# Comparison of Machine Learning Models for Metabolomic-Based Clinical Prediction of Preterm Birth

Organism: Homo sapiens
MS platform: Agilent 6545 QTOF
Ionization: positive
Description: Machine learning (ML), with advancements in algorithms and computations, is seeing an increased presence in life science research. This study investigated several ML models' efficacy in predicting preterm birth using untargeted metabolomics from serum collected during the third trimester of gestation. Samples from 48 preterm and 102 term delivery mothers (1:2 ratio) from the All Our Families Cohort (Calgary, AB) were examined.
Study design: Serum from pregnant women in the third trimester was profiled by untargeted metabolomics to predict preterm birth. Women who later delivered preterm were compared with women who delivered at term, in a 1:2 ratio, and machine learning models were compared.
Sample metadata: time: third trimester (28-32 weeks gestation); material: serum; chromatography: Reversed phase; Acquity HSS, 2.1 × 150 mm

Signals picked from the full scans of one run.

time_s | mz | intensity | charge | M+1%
44 | 157.083 | 7.5e2 | - | -
45 | 58.997 | 1.1e3 | - | -
45 | 121.993 | 8.1e2 | - | -
45 | 110.008 | 7.6e2 | - | -
45 | 77.008 | 2.4e3 | - | -
45 | 73.532 | 2.0e3 | - | -
45 | 88.990 | 1.0e3 | - | -
45 | 128.019 | 5.5e2 | - | -
46 | 87.993 | 9.8e2 | - | -
46 | 309.165 | 2.2e3 | - | -
46 | 133.097 | 1.4e3 | - | -
46 | 116.070 | 1.1e3 | - | -
46 | 295.149 | 8.2e2 | - | -
46 | 156.077 | 2.0e3 | - | -
46 | 145.170 | 6.0e2 | - | -
47 | 204.957 | 7.0e2 | - | -
47 | 310.186 | 6.5e2 | - | -
47 | 176.122 | 6.2e2 | - | -
47 | 169.095 | 1.4e3 | - | -
47 | 272.944 | 9.7e2 | - | -
47 | 220.934 | 7.9e2 | - | -
47 | 288.921 | 7.7e2 | - | -
48 | 189.160 | 2.5e3 | 1 | 12
48 | 170.092 | 5.6e2 | - | -
48 | 608.872 | 5.0e2 | - | -
48 | 144.063 | 1.9e3 | - | -
48 | 212.040 | 6.7e2 | - | -
49 | 287.070 | 6.1e2 | - | -
49 | 327.051 | 2.3e3 | - | -
49 | 200.040 | 8.5e2 | - | -
49 | 259.063 | 8.4e2 | - | -
49 | 177.061 | 8.0e2 | - | -
49 | 676.859 | 5.4e2 | - | -
49 | 906.823 | 3.2e3 | - | -
49 | 668.868 | 1.1e3 | - | -
49 | 736.855 | 9.7e2 | - | -
49 | 446.886 | 7.6e2 | - | -
49 | 872.829 | 5.5e2 | - | -
49 | 940.815 | 5.4e2 | - | -
50 | 242.925 | 3.8e3 | - | -
